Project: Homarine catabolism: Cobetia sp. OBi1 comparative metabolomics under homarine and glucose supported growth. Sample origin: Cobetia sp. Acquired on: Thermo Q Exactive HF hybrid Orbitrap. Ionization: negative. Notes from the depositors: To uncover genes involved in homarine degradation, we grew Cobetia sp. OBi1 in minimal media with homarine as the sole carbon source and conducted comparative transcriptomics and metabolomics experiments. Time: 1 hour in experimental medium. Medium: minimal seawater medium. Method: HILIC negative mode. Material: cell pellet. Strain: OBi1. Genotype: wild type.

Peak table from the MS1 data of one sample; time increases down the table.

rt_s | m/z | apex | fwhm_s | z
983 | 97.003 | 3.0e4 | 36 | -
983 | 143.035 | 3.0e4 | 7 | -
983 | 155.045 | 2.9e4 | 41 | -
984 | 227.128 | 4.3e4 | 24 | -
984 | 119.035 | 3.7e4 | 25 | -
985 | 190.073 | 8.6e4 | 12 | -
985 | 146.035 | 8.3e4 | 19 | -
985 | 193.073 | 5.0e4 | 34 | -
985 | 174.067 | 4.7e4 | 50 | -
985 | 142.040 | 4.3e4 | 30 | -
985 | 203.093 | 4.0e4 | 43 | -
985 | 176.082 | 3.9e4 | 31 | -
985 | 237.089 | 3.7e4 | 15 | -
985 | 149.035 | 3.5e4 | 17 | -
986 | 122.035 | 2.9e5 | 14 | -
986 | 138.030 | 7.4e4 | 32 | -
986 | 123.030 | 3.8e4 | 34 | -
986 | 211.063 | 3.3e4 | 15 | -
987 | 215.010 | 8.8e4 | 93 | -
987 | 212.019 | 6.4e4 | 41 | -
987 | 206.163 | 5.6e4 | 12 | -
987 | 134.918 | 4.8e4 | 10 | -
987 | 111.928 | 3.8e4 | 11 | -
987 | 120.971 | 3.3e4 | 20 | -
987 | 198.022 | 3.0e4 | 6 | -
988 | 125.899 | 9.2e4 | 35 | -
988 | 93.019 | 8.1e4 | 5 | -
989 | 66.009 | 2.3e5 | 21 | -
989 | 96.019 | 4.4e4 | 29 | -
989 | 94.994 | 3.0e4 | 39 | -
991 | 80.024 | 3.1e4 | 21 | -
992 | 61.009 | 5.1e4 | 22 | -
992 | 358.881 | 4.4e4 | 21 | -
992 | 155.946 | 3.8e4 | 34 | -
993 | 112.998 | 2.6e5 | 52 | -
994 | 61.017 | 6.8e4 | 22 | -
994 | 158.072 | 3.6e4 | 64 | -
994 | 85.040 | 3.6e4 | 6 | -
994 | 95.060 | 3.5e4 | 40 | -
994 | 162.030 | 2.9e4 | 35 | -
996 | 139.014 | 3.6e4 | 27 | -
997 | 267.072 | 1.2e5 | 5 | -
997 | 146.045 | 1.1e5 | 4 | -
997 | 134.894 | 9.7e4 | 5 | -
997 | 141.066 | 8.5e4 | 15 | -
997 | 94.040 | 3.7e4 | 34 | -
997 | 243.100 | 3.3e4 | 12 | -
997 | 156.996 | 3.0e4 | 68 | -
998 | 98.966 | 1.3e5 | 21 | -
998 | 171.019 | 4.1e4 | 77 | -
998 | 235.121 | 3.9e4 | 41 | -
998 | 139.975 | 3.8e4 | 108 | -
999 | 89.013 | 7.8e4 | 15 | -
999 | 188.057 | 5.1e4 | 33 | -
1000 | 172.062 | 8.9e4 | 33 | -
1000 | 61.009 | 5.9e4 | 19 | -
1000 | 185.083 | 5.3e4 | 34 | -
1000 | 135.030 | 5.2e4 | 51 | -
1000 | 162.078 | 4.1e4 | 26 | -
1000 | 207.088 | 3.6e4 | 14 | -
1000 | 200.057 | 3.6e4 | 17 | -
1001 | 293.176 | 4.9e4 | 38 | -
1001 | 93.000 | 3.9e4 | 34 | -
1001 | 196.062 | 3.7e4 | 22 | -
1002 | 61.027 | 4.6e4 | 52 | -
1003 | 118.040 | 2.8e5 | 33 | -
1003 | 130.040 | 2.5e5 | 39 | -
1003 | 90.009 | 2.3e5 | 14 | -
1003 | 90.970 | 2.2e5 | 50 | -
1003 | 116.024 | 1.3e5 | 17 | -
1003 | 144.056 | 1.1e5 | 26 | -
1003 | 160.051 | 9.2e4 | 40 | -
1003 | 120.019 | 5.6e4 | 46 | -
1003 | 183.067 | 5.2e4 | 24 | -
1003 | 191.057 | 4.9e4 | 61 | -
1003 | 178.062 | 4.8e4 | 11 | -
1003 | 225.089 | 4.8e4 | 54 | -
1003 | 156.056 | 4.5e4 | 23 | -
1003 | 147.030 | 4.1e4 | 29 | -
1003 | 115.029 | 4.0e4 | 13 | -
1003 | 211.063 | 3.5e4 | 11 | -
1003 | 135.019 | 3.1e4 | 19 | -
1004 | 159.067 | 2.1e5 | 39 | -
1004 | 171.067 | 1.9e5 | 33 | -
1004 | 186.078 | 1.3e5 | 40 | -
1004 | 189.078 | 1.2e5 | 33 | -
1004 | 161.046 | 8.3e4 | 26 | -
1004 | 173.083 | 7.8e4 | 11 | -
1004 | 184.062 | 5.8e4 | 19 | -
1004 | 151.051 | 5.4e4 | 9 | -
1004 | 61.009 | 4.6e4 | 14 | -
1004 | 158.943 | 4.3e4 | 35 | -
1004 | 212.015 | 4.1e4 | 14 | -
1004 | 155.035 | 3.9e4 | 21 | -
1004 | 174.078 | 3.7e4 | 31 | -
1004 | 149.054 | 3.3e4 | 31 | -
1004 | 169.051 | 3.3e4 | 33 | -
1005 | 127.014 | 3.1e4 | 88 | -
1005 | 102.019 | 2.9e4 | 40 | -
1006 | 126.019 | 4.2e4 | 8 | -
1007 | 173.046 | 7.9e4 | 32 | -
1007 | 185.010 | 3.2e4 | 40 | -
1008 | 166.061 | 6.5e4 | 32 | -
1008 | 107.037 | 5.7e4 | 13 | -
1008 | 179.057 | 4.2e4 | 29 | -
1008 | 93.045 | 4.1e4 | 19 | -
1009 | 96.976 | 2.7e5 | 6 | -
1009 | 134.972 | 3.3e4 | 26 | -
1010 | 227.129 | 3.9e4 | 30 | -
1011 | 266.149 | 4.8e4 | 20 | -
1013 | 196.976 | 4.0e4 | 12 | -
1014 | 61.002 | 1.7e5 | 9 | -
1014 | 61.036 | 4.7e4 | 13 | -
1014 | 196.928 | 2.9e4 | 5 | -
1015 | 226.156 | 3.7e4 | 20 | -
1016 | 200.057 | 3.5e4 | 14 | -
1016 | 111.936 | 2.9e4 | 29 | -
1018 | 98.966 | 1.2e5 | 10 | -
1025 | 125.899 | 9.9e4 | 61 | -
1025 | 220.936 | 3.4e4 | 75 | -
1031 | 298.914 | 6.3e4 | 105 | -
1032 | 98.966 | 1.1e5 | 10 | -
1032 | 107.933 | 7.1e4 | 45 | -
1033 | 61.998 | 7.2e4 | 12 | -
1033 | 320.896 | 3.5e4 | 45 | -
1036 | 76.987 | 2.8e5 | 4 | -
1036 | 66.009 | 2.7e5 | 4 | -
1036 | 97.040 | 2.3e5 | 149 | -
1036 | 108.019 | 2.2e5 | 16 | -
1036 | 76.003 | 2.1e5 | 4 | -
1036 | 90.009 | 2.0e5 | 10 | -
1036 | 125.035 | 1.7e5 | 5 | -
1036 | 98.966 | 1.3e5 | 4 | -
1036 | 94.004 | 1.0e5 | 15 | -
1036 | 160.062 | 6.6e4 | 27 | -
1036 | 79.029 | 5.0e4 | 11 | -
1036 | 180.077 | 4.5e4 | 13 | -
1036 | 162.078 | 3.8e4 | 29 | -
1036 | 93.045 | 3.5e4 | 15 | -
1036 | 243.100 | 2.9e4 | 10 | -
1037 | 96.976 | 2.8e5 | 17 | -
1037 | 118.951 | 3.5e4 | 54 | -
1037 | 133.013 | 3.0e4 | 14 | -
1038 | 121.029 | 1.5e5 | 284 | -
1038 | 123.008 | 3.3e4 | 101 | -
1038 | 149.054 | 3.0e4 | 15 | -
1039 | 211.277 | 5.1e4 | 14 | -
1039 | 61.009 | 4.6e4 | 49 | -
1039 | 61.027 | 3.4e4 | 21 | -
1040 | 98.966 | 1.7e5 | 16 | -
1040 | 210.059 | 1.6e5 | 46 | 1
1040 | 267.073 | 5.8e4 | 6 | -
1040 | 61.005 | 4.0e4 | 11 | -
1041 | 214.082 | 1.7e5 | 7 | -
1041 | 146.045 | 7.6e4 | 7 | -
1041 | 141.066 | 6.9e4 | 8 | -
1041 | 208.934 | 6.1e4 | 5 | -
1041 | 212.017 | 5.8e4 | 37 | -
1041 | 134.894 | 4.8e4 | 8 | -
1041 | 200.057 | 3.7e4 | 27 | -
1041 | 132.867 | 3.5e4 | 13 | -
1041 | 158.072 | 3.0e4 | 27 | -
1042 | 119.024 | 1.0e5 | 16 | -
1042 | 148.112 | 6.6e4 | 39 | -
1042 | 158.046 | 6.1e4 | 12 | -
1042 | 93.019 | 6.1e4 | 16 | -
1042 | 184.062 | 5.8e4 | 13 | -
1042 | 164.082 | 5.3e4 | 9 | -
1042 | 133.059 | 5.1e4 | 19 | -
1042 | 210.079 | 3.9e4 | 21 | -
1042 | 169.051 | 3.7e4 | 9 | -
1042 | 132.019 | 3.7e4 | 19 | -
1042 | 172.970 | 3.5e4 | 7 | -
1042 | 139.014 | 3.5e4 | 21 | -
1042 | 177.041 | 3.2e4 | 13 | -
1042 | 162.030 | 3.1e4 | 45 | -
1042 | 94.040 | 3.0e4 | 8 | -
1042 | 96.019 | 3.0e4 | 23 | -
1043 | 116.024 | 1.2e5 | 16 | -
1043 | 89.013 | 1.0e5 | 6 | -
1043 | 135.030 | 5.9e4 | 7 | -
1043 | 165.077 | 5.4e4 | 16 | -
1043 | 156.056 | 4.4e4 | 34 | -
1043 | 155.035 | 3.7e4 | 16 | -
1043 | 97.003 | 3.6e4 | 24 | -
1043 | 135.019 | 3.3e4 | 15 | -
1045 | 224.916 | 3.3e4 | 26 | -
1048 | 105.935 | 1.3e5 | 64 | -
1048 | 111.936 | 3.9e4 | 69 | -
1050 | 227.133 | 3.6e4 | 38 | -
1052 | 94.994 | 3.1e4 | 31 | -
1053 | 310.878 | 3.1e4 | 16 | -
1055 | 238.892 | 1.4e5 | 13 | -
1055 | 118.941 | 1.2e5 | 31 | -
1055 | 61.027 | 3.9e4 | 32 | -
1055 | 158.925 | 3.0e4 | 6 | -
1056 | 122.035 | 2.9e5 | 11 | -
1056 | 260.874 | 3.8e4 | 14 | -
1058 | 93.019 | 3.5e4 | 28 | -
1059 | 61.036 | 5.5e4 | 35 | -
